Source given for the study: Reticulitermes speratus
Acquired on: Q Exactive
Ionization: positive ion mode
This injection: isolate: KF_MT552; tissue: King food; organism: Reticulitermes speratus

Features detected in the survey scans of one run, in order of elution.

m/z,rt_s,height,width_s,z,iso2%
308.0904,468,4.0e4,54,-,-
278.2478,470,2.1e5,10,1,-
327.2528,470,1.7e5,12,-,-
287.2381,470,6.3e4,22,-,-
261.2212,470,4.9e4,12,-,-
367.2458,470,4.9e4,10,-,-
273.1852,470,4.6e4,39,-,-
555.1275,470,4.3e4,8,-,-
372.3106,470,4.1e4,26,-,-
250.9557,470,4.1e4,50,-,-
378.2489,472,6.0e4,14,-,-
446.2909,472,5.6e4,46,-,-
532.3125,472,4.6e4,97,-,-
555.8543,474,1.1e5,10,-,-
381.2632,474,6.2e4,14,-,-
304.2921,474,4.5e4,18,-,-
437.3739,476,1.4e5,10,-,-
304.3116,476,6.8e4,87,-,-
257.1747,476,4.3e4,14,-,-
304.2980,478,8.4e4,36,-,-
271.2267,478,5.1e4,8,-,-
297.2425,478,4.4e4,57,-,-
304.1938,480,1.1e5,42,-,-
329.2688,482,1.0e5,10,-,-
364.3056,482,8.2e4,8,-,-
539.3668,483,9.8e4,7,2,-
304.3087,483,8.6e4,13,-,-
350.0601,483,6.9e4,70,-,-
518.2965,483,4.4e4,165,-,-
297.0829,483,4.1e4,55,-,-
517.3538,487,1.9e5,10,2,-
300.2902,487,1.2e5,10,-,-
278.2478,491,2.3e5,10,1,-
404.8164,491,1.2e5,12,-,-
287.8886,491,1.1e5,10,-,-
399.2507,491,8.8e4,10,-,-
346.9384,491,7.6e4,10,-,-
275.2367,491,5.8e4,8,-,-
347.9458,491,5.2e4,8,-,-
540.1620,491,4.9e4,12,-,-
624.2363,491,4.5e4,141,-,-
928.6210,493,9.9e4,8,-,-
244.9980,493,5.9e4,46,-,-
371.3269,495,1.5e5,10,-,-
304.1987,495,6.4e4,39,-,-
304.3044,503,9.7e4,57,-,-
380.0165,503,5.0e4,82,-,-
590.3906,503,4.3e4,14,-,-
407.2877,505,1.1e5,9,2,-
833.2414,505,6.2e4,42,-,-
388.3056,505,3.9e4,76,-,-
289.9898,507,2.0e5,13,-,-
295.2269,507,1.5e5,11,-,-
277.2162,507,6.1e4,19,-,-
312.9428,510,1.8e5,11,-,-
271.9165,510,1.5e5,11,-,-
292.2842,510,9.7e4,9,-,-
336.9093,510,9.1e4,9,-,-
355.2147,510,8.3e4,10,-,-
243.0431,510,6.0e4,28,-,-
275.2577,510,5.9e4,9,-,-
502.3379,510,4.0e4,33,-,-
304.3183,511,4.7e4,20,-,-
508.3121,511,4.2e4,62,-,-
458.3113,511,4.2e4,27,-,-
308.2581,514,4.9e4,71,-,-
468.2805,514,4.1e4,316,-,-
304.2924,515,4.6e4,64,-,-
436.2181,515,4.1e4,18,-,-
273.2209,515,4.0e4,60,-,-
269.2111,517,9.5e4,10,-,-
287.2049,517,7.5e4,82,-,-
306.2780,517,6.2e4,10,-,-
269.0629,517,5.0e4,28,-,-
367.9855,517,4.4e4,60,-,-
316.0018,517,4.1e4,8,-,-
350.9468,517,4.0e4,59,-,-
231.9710,519,1.1e5,252,-,-
362.2901,519,9.3e4,8,-,-
327.2526,519,8.3e4,14,-,-
343.1646,519,4.6e4,53,-,-
534.2911,519,4.4e4,73,-,-
318.2633,521,4.1e4,105,-,-
378.2490,521,4.0e4,88,-,-
279.2318,525,1.3e5,16,-,-
304.2717,525,1.2e5,139,-,-
263.2368,525,5.5e4,19,-,-
295.2269,528,1.9e5,8,-,-
621.3034,530,1.6e5,9,-,-
390.3215,530,1.6e5,13,-,-
329.2687,532,6.3e4,9,-,-
313.0279,532,4.6e4,62,-,-
373.2950,532,4.0e4,11,-,-
404.8164,534,2.1e5,11,-,-
331.9738,534,1.1e5,39,-,-
317.9850,534,7.4e4,54,-,-
614.3311,534,6.7e4,11,-,-
296.9645,534,5.8e4,15,-,-
355.8764,534,5.5e4,31,-,-
353.2684,534,4.8e4,29,-,-
342.9672,534,4.6e4,33,-,-
327.9192,534,4.1e4,21,-,-
335.2790,536,1.4e5,9,-,-
336.3108,536,1.4e5,9,-,-
471.3308,536,1.1e5,9,-,-
319.2839,536,8.5e4,9,-,-
468.3049,536,7.1e4,36,-,-
287.2380,536,6.2e4,17,-,-
421.2239,536,5.4e4,11,-,-
405.2429,538,2.4e5,8,1,-
375.1463,538,2.0e5,8,-,-
359.1740,538,1.8e5,10,-,-
374.1387,538,1.5e5,10,-,-
434.1961,538,1.4e5,8,-,-
345.1847,538,1.2e5,10,-,-
416.1732,538,1.1e5,8,-,-
427.3051,538,1.1e5,10,-,-
400.2009,538,1.1e5,8,-,-
534.1213,538,9.2e4,8,-,-
388.1903,538,9.1e4,8,-,-
419.2317,538,8.1e4,8,-,-
257.2109,538,6.1e4,13,-,-
415.1651,538,5.3e4,8,-,-
688.2003,538,4.4e4,21,-,-
296.2306,538,4.1e4,15,-,-
304.2626,540,2.1e5,19,-,-
524.3070,540,5.2e4,95,-,-
315.1800,540,4.1e4,21,-,-
460.2540,540,4.0e4,75,-,-
383.2792,542,1.9e5,13,1,-
312.2531,542,1.3e5,10,-,-
401.7636,542,4.1e4,25,-,-
304.2976,545,7.7e4,71,-,-
322.2738,545,5.8e4,18,-,-
329.9179,545,5.1e4,31,-,-
389.1118,547,1.1e5,9,-,-
406.1382,547,5.5e4,8,-,-
380.9486,547,4.4e4,29,-,-
573.9002,548,1.7e5,14,-,-
520.2756,548,4.7e4,144,-,-
347.9461,551,1.0e5,10,-,-
440.2674,551,9.5e4,10,-,-
315.9961,551,4.9e4,42,-,-
318.8867,551,4.4e4,33,-,-
458.8736,551,4.1e4,21,-,-
290.9126,551,4.0e4,39,-,-
488.0878,553,4.2e4,23,-,-
576.4107,555,4.4e4,12,-,-
298.2739,557,9.3e4,10,-,-
276.2322,561,1.6e5,12,-,-
339.2079,561,1.1e5,8,-,-
387.0873,565,2.2e5,19,1,-
468.3898,565,5.5e4,8,-,-
548.3461,567,2.1e5,10,-,-
578.3172,567,4.0e4,54,-,-
426.2066,569,8.3e4,9,-,-
299.2579,569,5.6e4,13,-,-
318.3000,569,5.6e4,9,-,-
438.2335,569,4.1e4,64,-,-
411.2511,571,1.5e5,9,1,-
621.3036,571,1.5e5,9,1,-
592.3726,571,1.4e5,9,-,-
573.9002,571,1.3e5,15,-,-
346.9384,571,8.1e4,52,-,-
636.3982,571,6.7e4,11,-,-
243.0429,571,6.6e4,31,-,-
404.3370,571,6.6e4,9,-,-
313.2734,571,6.0e4,19,-,-
325.9202,571,5.3e4,13,-,-
413.2665,574,2.3e5,11,1,-
404.8163,574,1.6e5,29,-,-
287.8885,574,1.6e5,29,-,-
331.9738,574,1.4e5,17,-,-
318.9434,574,1.4e5,17,-,-
347.9462,574,1.3e5,17,-,-
271.9164,574,1.3e5,15,-,-
428.2218,574,1.2e5,11,-,-
358.9952,574,1.1e5,9,-,-
459.2628,574,9.1e4,11,-,-
247.2419,574,6.9e4,11,-,-
375.8626,574,6.3e4,17,-,-
406.3532,574,6.0e4,9,-,-
326.9201,574,5.7e4,38,-,-
277.2161,574,5.4e4,9,-,-
327.9191,574,5.3e4,6,-,-
283.2629,574,4.2e4,9,-,-
342.9674,574,4.0e4,9,-,-
295.2269,576,1.6e5,13,-,-
308.2942,576,1.0e5,9,-,-
550.3226,576,4.8e4,97,-,-
304.2817,576,4.7e4,126,-,-
304.1989,576,4.7e4,27,-,-
262.0690,578,6.8e4,37,-,-
287.2381,578,6.0e4,35,-,-
320.9441,578,5.9e4,37,-,-
330.9154,580,8.8e4,27,-,-
449.8142,580,5.3e4,45,-,-
350.2171,580,5.3e4,50,-,-
367.2459,584,4.9e4,12,-,-
304.1928,590,9.2e4,89,-,-
298.2740,592,1.4e5,12,-,-
388.3055,594,4.0e4,26,-,-
516.3537,596,4.8e4,20,-,-
372.3474,598,1.9e5,8,-,-
287.2084,598,4.1e4,14,-,-
462.2337,598,4.1e4,115,-,-
304.1994,600,6.8e4,20,-,-
287.2377,600,5.4e4,8,-,-
533.8428,600,4.3e4,49,-,-
373.2949,602,2.2e5,10,-,-
438.2702,602,4.8e4,44,-,-
580.3326,602,4.2e4,32,-,-
420.2592,604,1.8e5,12,-,-
394.2435,604,6.0e4,24,-,-
276.2324,604,5.7e4,12,-,-
408.3320,604,5.0e4,14,-,-
375.3104,606,2.0e5,11,1,-
300.2903,606,1.2e5,10,-,-
282.2791,606,6.8e4,16,-,-
425.2148,606,6.7e4,8,-,-
287.2370,606,5.8e4,18,-,-
397.2931,606,5.6e4,12,-,-
392.3372,608,1.2e5,11,-,-
344.3163,612,7.8e4,8,-,-
624.2364,614,4.9e4,102,-,-
418.2072,614,4.5e4,88,-,-
370.3319,616,5.5e4,10,-,-
304.3079,618,1.1e5,39,-,-
357.2360,618,6.8e4,10,-,-
227.0162,618,4.3e4,88,-,-
492.3167,618,4.2e4,21,-,-
299.2580,620,4.3e4,11,-,-
237.0913,622,1.9e5,609,-,-
411.2510,622,1.9e5,9,1,-
308.2942,622,1.3e5,9,-,-
297.2425,622,1.2e5,13,-,-
513.8424,622,9.2e4,15,-,-
554.8693,622,5.3e4,13,-,-
287.2379,622,5.0e4,19,-,-
460.2539,622,4.1e4,125,-,-
289.9899,627,1.9e5,17,-,-
404.8163,627,1.8e5,11,-,-
312.9428,627,1.7e5,17,-,-
271.9164,627,1.3e5,13,-,-
331.9739,627,1.2e5,15,-,-
347.9462,627,1.1e5,11,-,-
287.8884,627,1.1e5,11,-,-
358.9955,627,9.9e4,13,-,-
388.8437,627,8.3e4,15,-,-
468.8453,627,6.9e4,13,-,-
327.9188,627,5.3e4,15,-,-
339.9038,627,5.2e4,15,-,-
388.3056,627,3.9e4,99,-,-
304.3128,629,7.0e4,33,-,-
265.2526,631,2.0e5,10,-,-
421.0483,631,1.5e5,8,-,-
413.2665,631,1.1e5,10,-,-
388.2329,631,4.8e4,269,-,-
428.2231,631,4.3e4,10,-,-
276.1210,633,4.0e4,78,-,-
304.3025,635,1.1e5,31,-,-
287.2049,635,7.8e4,147,-,-
402.2124,635,4.5e4,101,-,-
324.2899,637,8.4e4,10,-,-
370.3319,637,4.0e4,14,-,-
418.2800,639,4.1e4,72,-,-
397.3314,641,6.1e4,228,-,-
520.3386,643,1.4e5,10,-,-
287.2374,645,5.5e4,63,-,-
480.2805,645,5.2e4,73,-,-
313.0279,645,4.7e4,76,-,-
452.2492,649,7.7e4,47,1,-
281.2473,649,6.3e4,18,-,-
284.3314,649,6.2e4,14,-,-
404.3370,651,1.4e5,10,-,-
457.2469,651,1.2e5,8,-,-
426.2067,651,8.6e4,10,-,-
299.2581,651,6.8e4,14,-,-
548.3073,651,5.3e4,22,-,-
432.2807,651,4.6e4,49,-,-
313.2736,651,4.6e4,8,-,-
464.2858,651,4.3e4,235,-,-
452.8727,651,4.2e4,65,-,-
316.2845,653,1.4e5,10,-,-
511.8296,653,6.6e4,28,-,-
520.3133,653,4.7e4,85,-,-
341.3049,653,4.2e4,10,-,-
564.3385,653,4.1e4,81,-,-
416.3368,653,4.0e4,96,-,-
416.2646,653,3.9e4,135,-,-
414.3578,655,5.7e4,221,-,-
302.1603,655,4.1e4,67,-,-
279.2318,657,1.1e5,28,-,-
566.3177,657,4.4e4,232,-,-
533.8426,659,5.1e4,28,-,-
478.2277,659,4.0e4,37,-,-
415.3418,661,5.9e4,42,-,-
413.2664,663,2.1e5,10,1,-
459.2630,663,1.0e5,12,-,-
247.2419,663,9.5e4,8,-,-
445.2740,663,9.1e4,8,1,-
428.2222,663,8.6e4,8,-,-
475.2349,665,7.8e4,10,-,-
510.2910,665,5.7e4,37,-,-
324.2898,667,1.0e5,19,-,-
255.9440,667,4.1e4,197,-,-
232.0060,667,4.0e4,447,-,-
421.0481,671,1.7e5,11,-,-
304.2628,671,1.4e5,45,-,-
370.3318,671,6.6e4,9,-,-
524.3071,671,4.9e4,150,-,-
298.3468,671,4.8e4,13,-,-
404.8163,673,1.4e5,25,-,-
331.9738,673,1.1e5,21,-,-
468.8451,673,6.8e4,25,-,-
224.0116,673,4.5e4,41,-,-
271.9164,676,1.2e5,11,-,-
287.8884,676,1.1e5,13,-,-
336.9095,676,8.3e4,35,-,-
304.2975,676,8.0e4,21,-,-
362.2900,676,7.7e4,11,-,-
327.2526,676,5.2e4,13,-,-
527.8592,680,2.1e5,12,-,-
359.9469,680,1.5e5,8,-,-
336.9667,680,9.8e4,8,-,-
350.9466,680,8.5e4,17,-,-
302.3056,680,5.5e4,10,-,-
508.2755,682,5.0e4,199,-,-
502.3741,682,4.0e4,127,-,-
398.2326,683,1.2e5,8,1,-
304.1898,686,7.9e4,21,-,-
458.3477,686,4.1e4,92,-,-
348.0712,686,4.0e4,247,-,-
355.2844,688,1.7e5,12,-,-
395.2770,688,5.6e4,8,-,-
297.2426,690,1.4e5,10,1,-
304.2984,690,8.8e4,34,-,-
372.3104,690,4.1e4,32,-,-
522.2912,692,5.9e4,61,-,-
478.3016,692,4.0e4,20,-,-
414.3216,692,3.9e4,33,-,-
536.3072,694,4.2e4,33,-,-
415.2381,696,1.7e5,10,-,-
249.2061,696,4.3e4,171,-,-
233.0345,696,4.1e4,157,-,-
396.2073,698,7.5e4,10,-,-
304.1858,700,9.6e4,18,-,-
375.3106,700,5.8e4,10,-,-
324.2899,700,4.9e4,12,-,-
357.3000,702,1.7e5,12,1,-
392.3369,702,1.5e5,10,-,-
370.2949,702,5.5e4,18,-,-
397.2929,702,4.5e4,8,-,-
628.4631,704,1.1e5,8,-,-
404.8161,704,1.0e5,18,-,-
347.9460,704,6.0e4,24,-,-
326.9202,704,4.2e4,24,-,-
430.3527,704,4.0e4,257,-,-
328.9151,706,2.2e5,8,-,-
419.0592,706,1.1e5,10,-,-
373.2949,706,9.7e4,14,-,-
446.2911,706,5.7e4,144,-,-
259.0707,706,4.0e4,114,-,-
299.2581,712,9.5e4,10,-,-
304.1977,712,8.1e4,25,-,-
304.2818,712,4.6e4,64,-,-
507.3691,713,5.5e4,7,-,-
584.4368,715,1.2e5,9,1,-
304.3062,715,1.2e5,73,-,-
721.1238,715,6.7e4,7,-,-
285.1541,715,6.0e4,73,-,-
346.2223,715,4.0e4,324,-,-
526.4319,716,4.3e4,35,-,-
540.3017,716,4.1e4,45,-,-
488.0879,716,3.9e4,53,-,-
332.9592,719,2.4e5,12,-,-
312.9429,719,1.8e5,12,-,-
318.9433,719,1.2e5,16,-,-
485.3561,719,7.6e4,9,-,-
388.8438,719,6.3e4,12,-,-
287.2379,719,6.0e4,54,-,-
470.3501,719,4.8e4,42,-,-
233.0709,719,4.2e4,195,-,-
504.3242,721,2.1e5,10,-,-
555.8536,721,1.6e5,12,-,-
359.9469,721,1.2e5,8,-,-
378.9777,721,1.1e5,8,-,-
354.9320,721,5.6e4,29,-,-
350.9466,721,5.5e4,27,-,-
388.3421,721,5.0e4,55,-,-
418.2071,721,4.4e4,37,-,-
462.2336,721,4.4e4,92,-,-
834.2397,721,4.0e4,199,-,-
304.1936,723,1.1e5,37,-,-
463.3429,723,7.8e4,8,-,-
419.0590,723,6.3e4,8,-,-
304.2928,723,6.0e4,14,-,-
261.2213,727,1.2e5,10,-,-
540.4107,727,1.2e5,10,-,-
295.2745,727,7.8e4,8,-,-
